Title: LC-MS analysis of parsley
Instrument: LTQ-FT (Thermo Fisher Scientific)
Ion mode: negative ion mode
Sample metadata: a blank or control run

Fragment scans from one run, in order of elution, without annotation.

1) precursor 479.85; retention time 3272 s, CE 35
| m/z | rel. int. |
|---|---|
| 327.12 | 17 |
| 347.91 | 17 |
| 353.12 | 36 |
| 354.62 | 33 |
| 361.93 | 14 |
| 384.35 | 17 |
| 390.21 | 14 |
| 411.21 | 15 |
| 418.27 | 24 |
| 421.49 | 36 |
| 422.38 | 34 |
| 433.45 | 100 |
| 434.15 | 59 |
| 435.62 | 30 |
| 436.36 | 23 |
| 443.61 | 35 |
| 444.24 | 48 |
| 456.17 | 49 |
| 460.15 | 25 |
| 461.81 | 85 |
| 462.50 | 80 |
| 471.37 | 41 |

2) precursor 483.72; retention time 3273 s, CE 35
| m/z | rel. int. |
|---|---|
| 242.20 | 11 |
| 243.09 | 8 |
| 339.32 | 14 |
| 361.41 | 17 |
| 362.04 | 16 |
| 379.22 | 13 |
| 403.28 | 29 |
| 409.76 | 11 |
| 410.85 | 21 |
| 415.10 | 12 |
| 419.99 | 19 |
| 423.83 | 16 |
| 437.05 | 33 |
| 437.77 | 37 |
| 438.86 | 9 |
| 440.32 | 9 |
| 445.34 | 10 |
| 447.42 | 43 |
| 448.23 | 100 |
| 460.90 | 9 |
| 465.29 | 65 |
| 467.06 | 13 |

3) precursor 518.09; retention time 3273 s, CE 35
| m/z | rel. int. |
|---|---|
| 386.79 | 4 |
| 391.42 | 14 |
| 397.04 | 20 |
| 434.19 | 7 |
| 446.44 | 13 |
| 454.62 | 18 |
| 455.42 | 17 |
| 457.16 | 2 |
| 471.66 | 78 |
| 472.41 | 12 |
| 473.71 | 13 |
| 474.86 | 5 |
| 480.21 | 5 |
| 482.04 | 100 |
| 495.00 | 19 |
| 497.58 | 15 |
| 499.91 | 8 |
| 501.49 | 3 |
| 503.02 | 4 |

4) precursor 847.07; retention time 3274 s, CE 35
| m/z | rel. int. |
|---|---|
| 626.76 | 21 |
| 717.87 | 51 |
| 755.38 | 100 |
| 773.02 | 53 |
| 785.76 | 68 |
| 802.68 | 13 |
| 803.39 | 18 |
| 811.67 | 18 |
| 828.61 | 75 |
| 843.78 | 10 |

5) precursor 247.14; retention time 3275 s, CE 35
| m/z | rel. int. |
|---|---|
| 229.11 | 100 |
| 231.18 | 6 |

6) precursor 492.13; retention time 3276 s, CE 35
| m/z | rel. int. |
|---|---|
| 235.24 | 2 |
| 252.38 | 3 |
| 401.32 | 4 |
| 407.05 | 4 |
| 407.68 | 3 |
| 443.90 | 6 |
| 445.42 | 39 |
| 446.27 | 11 |
| 447.33 | 4 |
| 449.49 | 2 |
| 454.26 | 57 |
| 455.34 | 42 |
| 456.34 | 100 |
| 465.93 | 3 |
| 475.06 | 4 |

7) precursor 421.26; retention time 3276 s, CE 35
| m/z | rel. int. |
|---|---|
| 164.87 | 22 |
| 293.10 | 11 |
| 295.48 | 11 |
| 301.34 | 15 |
| 307.30 | 11 |
| 325.09 | 29 |
| 325.70 | 16 |
| 333.77 | 17 |
| 339.36 | 18 |
| 343.39 | 14 |
| 357.32 | 50 |
| 359.18 | 34 |
| 366.15 | 11 |
| 375.12 | 100 |
| 376.75 | 26 |
| 378.22 | 13 |
| 384.30 | 18 |
| 385.10 | 38 |
| 386.31 | 14 |
| 403.06 | 76 |
| 405.76 | 12 |
| 407.09 | 17 |

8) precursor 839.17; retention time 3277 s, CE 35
| m/z | rel. int. |
|---|---|
| 383.09 | 8 |
| 565.58 | 7 |
| 746.87 | 21 |
| 774.77 | 28 |
| 790.59 | 66 |
| 791.65 | 8 |
| 792.52 | 30 |
| 802.91 | 17 |
| 807.55 | 13 |
| 816.49 | 35 |
| 821.42 | 39 |
| 839.46 | 100 |

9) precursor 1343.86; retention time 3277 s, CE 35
| m/z | rel. int. |
|---|---|
| 1325.92 | 100 |

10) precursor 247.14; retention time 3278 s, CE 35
| m/z | rel. int. |
|---|---|
| 229.12 | 100 |
| 231.12 | 3 |

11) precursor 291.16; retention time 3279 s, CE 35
| m/z | rel. int. |
|---|---|
| 213.16 | 9 |
| 229.27 | 11 |
| 255.20 | 7 |
| 271.14 | 2 |
| 272.59 | 9 |
| 273.26 | 100 |
| 290.99 | 2 |

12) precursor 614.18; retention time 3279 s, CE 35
| m/z | rel. int. |
|---|---|
| 285.28 | 7 |
| 349.37 | 49 |
| 358.45 | 26 |
| 507.41 | 46 |
| 513.60 | 13 |
| 528.69 | 11 |
| 551.44 | 33 |
| 552.88 | 12 |
| 567.83 | 89 |
| 568.55 | 17 |
| 569.54 | 59 |
| 571.03 | 11 |
| 577.90 | 17 |
| 593.30 | 100 |
| 595.64 | 72 |
| 596.33 | 17 |
| 599.82 | 24 |
| 605.05 | 19 |

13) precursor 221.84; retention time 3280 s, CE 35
| m/z | rel. int. |
|---|---|
| 148.85 | 2 |
| 160.98 | 6 |
| 177.07 | 5 |
| 177.91 | 6 |
| 179.22 | 4 |
| 182.81 | 6 |
| 192.99 | 4 |
| 201.01 | 4 |
| 203.88 | 100 |
| 204.83 | 3 |
| 221.84 | 4 |

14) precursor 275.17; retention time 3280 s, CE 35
| m/z | rel. int. |
|---|---|
| 257.18 | 100 |

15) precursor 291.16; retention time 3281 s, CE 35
| m/z | rel. int. |
|---|---|
| 213.27 | 13 |
| 229.12 | 10 |
| 255.23 | 11 |
| 273.15 | 100 |

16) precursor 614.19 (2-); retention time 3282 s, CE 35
| m/z | rel. int. |
|---|---|
| 371.21 | 14 |
| 517.74 | 33 |
| 521.34 | 14 |
| 524.14 | 62 |
| 530.27 | 27 |
| 547.70 | 51 |
| 567.93 | 82 |
| 568.89 | 100 |
| 590.93 | 59 |
| 592.01 | 68 |
| 595.81 | 95 |
| 597.50 | 31 |
| 605.00 | 58 |
| 1121.89 | 31 |

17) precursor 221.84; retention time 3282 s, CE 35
| m/z | rel. int. |
|---|---|
| 93.12 | 2 |
| 176.04 | 2 |
| 178.02 | 4 |
| 203.85 | 100 |
| 205.15 | 6 |
| 221.82 | 14 |

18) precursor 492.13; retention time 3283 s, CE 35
| m/z | rel. int. |
|---|---|
| 276.22 | 2 |
| 304.03 | 2 |
| 395.45 | 10 |
| 407.14 | 6 |
| 408.13 | 10 |
| 420.06 | 5 |
| 427.88 | 3 |
| 429.09 | 4 |
| 445.43 | 25 |
| 446.27 | 7 |
| 447.25 | 4 |
| 448.15 | 3 |
| 448.80 | 3 |
| 454.18 | 42 |
| 455.29 | 21 |
| 456.33 | 100 |
| 468.97 | 7 |
| 472.39 | 2 |
| 473.97 | 10 |
| 474.92 | 3 |
| 482.87 | 4 |

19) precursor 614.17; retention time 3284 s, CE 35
| m/z | rel. int. |
|---|---|
| 261.38 | 13 |
| 273.34 | 14 |
| 480.49 | 27 |
| 518.23 | 34 |
| 542.35 | 42 |
| 549.54 | 5 |
| 559.02 | 17 |
| 567.36 | 12 |
| 569.95 | 70 |
| 578.83 | 23 |
| 588.81 | 14 |
| 595.72 | 36 |
| 596.92 | 9 |
| 605.72 | 100 |

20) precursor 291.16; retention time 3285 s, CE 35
| m/z | rel. int. |
|---|---|
| 203.09 | 4 |
| 213.25 | 13 |
| 229.17 | 11 |
| 244.88 | 2 |
| 255.27 | 8 |
| 273.13 | 100 |

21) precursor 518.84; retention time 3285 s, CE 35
| m/z | rel. int. |
|---|---|
| 217.05 | 6 |
| 423.25 | 5 |
| 427.55 | 15 |
| 428.17 | 6 |
| 430.08 | 13 |
| 445.28 | 16 |
| 451.02 | 11 |
| 455.01 | 13 |
| 456.08 | 34 |
| 463.05 | 7 |
| 472.35 | 15 |
| 473.49 | 12 |
| 475.24 | 10 |
| 480.04 | 8 |
| 482.03 | 100 |
| 483.13 | 22 |
| 486.93 | 5 |
| 488.58 | 8 |
| 490.07 | 27 |
| 500.74 | 19 |
| 501.47 | 5 |
| 518.97 | 5 |

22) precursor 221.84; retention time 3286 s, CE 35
| m/z | rel. int. |
|---|---|
| 175.93 | 2 |
| 176.99 | 4 |
| 193.22 | 4 |
| 193.97 | 4 |
| 203.77 | 100 |
| 205.07 | 9 |
| 221.94 | 10 |

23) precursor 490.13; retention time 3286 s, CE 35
| m/z | rel. int. |
|---|---|
| 426.35 | 4 |
| 436.60 | 7 |
| 443.53 | 8 |
| 444.33 | 5 |
| 445.96 | 7 |
| 454.30 | 100 |
| 459.17 | 5 |
| 465.24 | 4 |
| 471.46 | 6 |
| 472.32 | 2 |
| 480.72 | 3 |
| 482.82 | 3 |

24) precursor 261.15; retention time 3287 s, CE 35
| m/z | rel. int. |
|---|---|
| 216.78 | 4 |
| 243.13 | 100 |

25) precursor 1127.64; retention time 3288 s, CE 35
| m/z | rel. int. |
|---|---|
| 1011.47 | 18 |
| 1096.45 | 32 |
| 1098.80 | 100 |

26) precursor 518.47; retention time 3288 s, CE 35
| m/z | rel. int. |
|---|---|
| 422.32 | 5 |
| 433.51 | 4 |
| 445.23 | 2 |
| 446.36 | 16 |
| 472.39 | 13 |
| 474.08 | 19 |
| 474.88 | 13 |
| 481.16 | 2 |
| 482.41 | 100 |
| 483.34 | 4 |
| 488.07 | 2 |
| 499.95 | 24 |
| 501.14 | 3 |
| 502.31 | 8 |
| 509.54 | 3 |

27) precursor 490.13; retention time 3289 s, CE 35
| m/z | rel. int. |
|---|---|
| 383.46 | 2 |
| 411.43 | 3 |
| 443.95 | 4 |
| 446.63 | 3 |
| 452.46 | 2 |
| 454.29 | 100 |
| 471.85 | 8 |
| 472.95 | 4 |
| 481.26 | 7 |

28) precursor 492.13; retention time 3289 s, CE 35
| m/z | rel. int. |
|---|---|
| 363.35 | 2 |
| 402.02 | 5 |
| 406.94 | 8 |
| 430.06 | 3 |
| 432.41 | 6 |
| 445.44 | 72 |
| 446.43 | 12 |
| 448.13 | 9 |
| 454.28 | 37 |
| 455.56 | 57 |
| 456.40 | 100 |
| 464.45 | 3 |
| 474.00 | 9 |

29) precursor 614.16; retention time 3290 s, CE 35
| m/z | rel. int. |
|---|---|
| 352.32 | 8 |
| 389.34 | 35 |
| 479.96 | 61 |
| 484.04 | 54 |
| 485.22 | 57 |
| 497.64 | 7 |
| 517.96 | 19 |
| 523.58 | 19 |
| 527.52 | 7 |
| 532.78 | 41 |
| 541.96 | 40 |
| 550.23 | 23 |
| 555.23 | 5 |
| 568.17 | 28 |
| 569.73 | 39 |
| 593.98 | 7 |
| 595.48 | 100 |
| 596.10 | 58 |
| 598.78 | 23 |
| 601.54 | 14 |
| 606.47 | 17 |

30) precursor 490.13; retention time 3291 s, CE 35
| m/z | rel. int. |
|---|---|
| 427.16 | 4 |
| 443.47 | 5 |
| 444.22 | 4 |
| 447.66 | 4 |
| 452.23 | 3 |
| 454.29 | 100 |
| 462.96 | 2 |
| 471.81 | 9 |
| 473.04 | 2 |
| 480.97 | 4 |
